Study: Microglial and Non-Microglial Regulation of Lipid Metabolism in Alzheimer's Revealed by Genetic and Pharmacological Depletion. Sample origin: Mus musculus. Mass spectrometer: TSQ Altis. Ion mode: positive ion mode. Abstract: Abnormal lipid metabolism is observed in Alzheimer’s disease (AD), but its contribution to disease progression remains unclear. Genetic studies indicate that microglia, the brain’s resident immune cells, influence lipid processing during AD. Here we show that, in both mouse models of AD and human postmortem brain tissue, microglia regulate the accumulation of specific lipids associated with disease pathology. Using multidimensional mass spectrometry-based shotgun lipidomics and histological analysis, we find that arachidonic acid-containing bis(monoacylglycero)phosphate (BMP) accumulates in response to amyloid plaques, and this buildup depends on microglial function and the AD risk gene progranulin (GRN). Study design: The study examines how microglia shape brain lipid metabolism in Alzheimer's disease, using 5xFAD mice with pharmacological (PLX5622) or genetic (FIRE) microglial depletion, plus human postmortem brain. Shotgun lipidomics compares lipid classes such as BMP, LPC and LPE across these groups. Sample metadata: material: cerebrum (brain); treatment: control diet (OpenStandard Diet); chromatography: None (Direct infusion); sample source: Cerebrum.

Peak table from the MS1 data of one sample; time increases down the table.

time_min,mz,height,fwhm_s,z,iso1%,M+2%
6.13,917.2,5.3e4,10,-,-,-
6.13,970.8,4.0e4,15,-,-,-
6.15,708.8,1.1e5,9,-,-,-
6.15,622.8,8.5e4,19,-,-,-
6.15,852.9,8.3e4,10,-,-,-
6.15,909.0,6.9e4,10,-,-,-
6.15,965.6,5.7e4,11,-,-,-
6.15,640.4,5.4e4,38,-,-,-
6.15,967.7,5.1e4,8,-,-,-
6.16,701.8,9.5e4,10,-,-,-
6.16,928.6,8.9e4,14,-,-,-
6.16,704.0,8.2e4,18,-,-,-
6.16,894.5,7.7e4,12,-,-,-
6.16,953.1,7.3e4,6,-,-,-
6.16,685.5,7.2e4,9,-,-,-
6.16,627.8,6.7e4,18,-,-,-
6.16,885.6,6.3e4,17,-,-,-
6.16,864.8,6.0e4,10,-,-,-
6.16,984.3,5.1e4,9,-,-,-
6.17,902.6,8.0e4,25,-,-,-
6.17,728.1,7.7e4,12,-,-,-
6.17,658.9,7.3e4,22,-,-,-
6.17,954.8,6.6e4,9,-,-,-
6.17,896.9,6.2e4,14,-,-,-
6.17,647.4,5.8e4,12,-,-,-
6.17,970.1,5.6e4,10,-,-,-
6.17,957.2,5.1e4,6,-,-,-
6.17,994.8,5.0e4,19,-,-,-
6.17,884.1,5.0e4,8,-,-,-
6.19,733.9,1.0e5,10,-,-,-
6.19,657.3,9.5e4,6,-,-,-
6.19,658.4,8.1e4,22,-,-,-
6.19,870.6,7.9e4,10,-,-,-
6.19,663.7,6.9e4,33,-,-,-
6.19,973.3,6.4e4,15,-,-,-
6.19,611.8,6.1e4,8,-,-,-
6.19,918.4,6.0e4,9,-,-,-
6.19,925.0,5.7e4,17,-,-,-
6.19,991.7,5.3e4,18,-,-,-
6.19,927.6,5.0e4,19,-,-,-
6.19,646.4,5.0e4,14,-,-,-
6.20,641.2,9.0e4,18,-,-,-
6.20,676.5,8.0e4,9,-,-,-
6.20,985.5,7.5e4,3,-,-,-
6.20,837.2,6.9e4,15,-,-,-
6.20,881.8,6.6e4,6,-,-,-
6.20,649.2,5.7e4,12,-,-,-
6.20,890.0,5.2e4,16,-,-,-
6.20,909.6,5.1e4,16,-,-,-
6.20,979.6,4.2e4,5,-,-,-
6.21,678.2,7.7e4,7,-,-,-
6.21,669.1,7.1e4,9,-,-,-
6.21,655.4,6.6e4,22,-,-,-
6.21,962.6,6.0e4,24,-,-,-
6.21,924.0,5.1e4,3,-,-,-
6.21,993.9,4.9e4,25,-,-,-
6.21,603.1,4.9e4,9,-,-,-
6.21,645.8,4.8e4,10,-,-,-
6.21,630.2,4.6e4,7,-,-,-
6.21,975.8,4.4e4,12,-,-,-
6.23,887.8,7.8e4,25,-,-,-
6.23,645.1,6.6e4,7,-,-,-
6.23,699.8,6.5e4,5,-,-,-
6.23,619.4,6.3e4,13,-,-,-
6.23,615.3,6.0e4,18,-,-,-
6.23,959.3,4.7e4,8,-,-,-
6.23,929.0,3.9e4,6,-,-,-
6.23,984.0,3.8e4,3,-,-,-
6.24,900.1,8.0e4,6,-,-,-
6.24,672.5,6.8e4,22,-,-,-
6.24,953.7,6.8e4,17,-,-,-
6.24,892.5,6.5e4,10,-,-,-
6.24,644.5,6.5e4,6,-,-,-
6.24,883.3,5.4e4,5,-,-,-
6.24,997.0,4.6e4,10,-,-,-
6.24,965.0,3.1e4,4,-,-,-
6.25,772.2,1.1e5,8,-,-,-
6.25,880.7,8.9e4,10,-,-,-
6.25,635.3,7.8e4,13,-,-,-
6.25,609.2,7.6e4,7,-,-,-
6.25,887.4,6.8e4,13,-,-,-
6.25,671.7,6.3e4,11,-,-,-
6.25,908.4,6.1e4,22,-,-,-
6.25,606.8,5.9e4,18,-,-,-
6.25,650.5,5.8e4,7,-,-,-
6.25,684.9,5.8e4,19,-,-,-
6.25,991.2,3.3e4,5,-,-,-
6.27,976.4,1.2e5,12,-,-,-
6.27,976.8,1.1e5,3,-,-,-
6.27,727.3,7.4e4,6,-,-,-
6.27,898.5,7.3e4,23,-,-,-
6.27,992.0,5.6e4,6,-,-,-
6.27,978.7,5.3e4,15,-,-,-
6.27,933.6,5.2e4,27,-,-,-
6.27,943.4,5.0e4,19,-,-,-
6.27,947.3,4.9e4,8,-,-,-
6.28,698.2,9.2e4,5,-,-,-
6.28,662.8,8.4e4,13,-,-,-
6.28,855.4,8.0e4,14,-,-,-
6.28,983.6,6.8e4,12,-,-,-
6.28,913.0,6.1e4,5,-,-,-
6.28,962.0,5.4e4,21,-,-,-
6.28,662.1,4.9e4,6,-,-,-
6.29,826.8,8.4e4,10,-,-,-
6.29,660.6,6.7e4,5,-,-,-
6.29,639.4,6.3e4,13,-,-,-
6.31,679.0,1.2e5,7,-,-,-
6.31,862.3,8.2e4,9,1,67,-
6.31,917.0,5.0e4,14,-,-,-
6.31,932.4,4.7e4,19,-,-,-
6.31,990.2,4.6e4,6,-,-,-
6.31,966.9,4.1e4,13,-,-,-
6.32,862.8,7.4e4,23,-,-,-
6.32,709.1,7.1e4,10,-,-,-
6.32,652.6,7.0e4,20,-,-,-
6.32,920.6,6.6e4,6,1,85,-
6.32,665.8,6.4e4,10,-,-,-
6.32,619.0,6.4e4,3,-,-,-
6.32,654.8,6.3e4,9,-,-,-
6.32,963.7,6.2e4,13,-,-,-
6.32,828.2,6.1e4,6,-,-,-
6.32,924.5,5.6e4,14,-,-,-
6.32,604.7,5.5e4,5,-,-,-
6.32,974.8,5.2e4,10,-,-,-
6.33,686.1,7.8e4,4,-,-,-
6.33,880.3,5.9e4,20,-,-,-
6.33,656.6,5.7e4,10,-,-,-
6.33,612.4,5.7e4,13,-,-,-
6.33,959.9,4.5e4,8,-,-,-
6.33,966.4,3.9e4,12,-,-,-
6.35,629.8,9.0e4,26,-,-,-
6.35,635.9,8.8e4,21,-,-,-
6.35,653.2,8.7e4,8,-,-,-
6.35,886.5,8.2e4,14,-,-,-
6.35,894.8,8.0e4,4,-,-,-
6.35,907.6,7.3e4,4,-,-,-
6.35,878.1,6.7e4,12,-,-,-
6.35,872.3,6.7e4,10,-,-,-
6.35,717.9,6.4e4,13,-,-,-
6.35,954.4,5.2e4,27,-,-,-
6.35,902.2,4.6e4,12,-,-,-
6.36,624.9,8.0e4,11,-,-,-
6.36,631.0,6.9e4,10,-,-,-
6.36,651.0,6.7e4,8,-,-,-
6.36,894.1,6.7e4,11,-,-,-
6.36,706.2,6.0e4,7,-,-,-
6.36,940.4,5.7e4,14,-,-,-
6.36,918.4,5.3e4,3,-,-,-
6.36,857.7,4.5e4,7,-,-,-
6.37,745.0,1.0e5,22,-,-,-
6.37,664.4,7.4e4,25,-,-,-
6.37,864.5,7.4e4,30,-,-,-
6.37,866.2,7.3e4,15,-,-,-
6.37,705.5,6.9e4,11,-,-,-
6.37,898.8,6.5e4,3,-,-,-
6.37,885.0,6.0e4,10,-,-,-
6.37,979.1,5.6e4,6,-,-,-
6.37,624.5,5.5e4,17,-,-,-
6.37,903.0,4.8e4,15,-,-,-
6.37,967.5,4.5e4,12,-,-,-
6.39,744.5,1.1e5,14,-,-,-
6.39,728.4,8.8e4,4,-,-,-
6.39,648.5,6.4e4,33,-,-,-
6.39,874.7,6.1e4,6,-,-,-
6.39,649.6,5.8e4,10,-,-,-
6.39,918.9,5.1e4,4,-,-,-
6.39,934.6,5.0e4,9,-,-,-
6.39,975.4,4.9e4,13,-,-,-
6.39,659.0,4.6e4,7,-,-,-
6.40,849.0,9.3e4,9,-,-,-
6.40,669.0,7.6e4,14,-,-,-
6.40,677.0,7.1e4,9,-,-,-
6.40,613.4,6.7e4,15,-,-,-
6.40,618.3,6.3e4,18,-,-,-
6.40,906.4,5.2e4,24,-,-,-
6.40,982.6,4.7e4,21,-,-,-
6.40,916.2,4.7e4,8,-,-,-
6.40,929.8,4.3e4,4,-,-,-
6.41,637.5,9.9e4,20,-,-,-
6.41,717.1,9.8e4,8,-,-,-
6.41,641.6,8.2e4,15,-,-,-
6.41,999.4,8.1e4,10,-,-,-
6.41,673.6,7.0e4,7,-,-,-
6.41,891.9,6.7e4,19,-,-,-
6.41,829.9,6.6e4,12,-,-,-
6.41,881.9,6.0e4,15,-,-,-
6.41,889.6,5.6e4,10,-,-,-
6.41,980.1,5.5e4,22,-,-,-
6.41,959.6,5.4e4,12,-,-,-
6.41,905.8,5.3e4,6,-,-,-
6.41,935.6,5.3e4,11,-,-,-
6.41,984.6,5.3e4,17,-,-,-
6.41,973.8,2.9e4,3,-,-,-
6.43,600.4,9.6e4,3,-,-,-
6.43,671.6,9.4e4,7,-,-,-
6.43,699.4,8.5e4,12,-,-,-
6.43,968.1,6.5e4,18,-,-,-
6.43,608.5,6.4e4,20,1,49,-
6.43,616.6,6.2e4,22,-,-,-
6.43,921.8,5.9e4,14,-,-,-
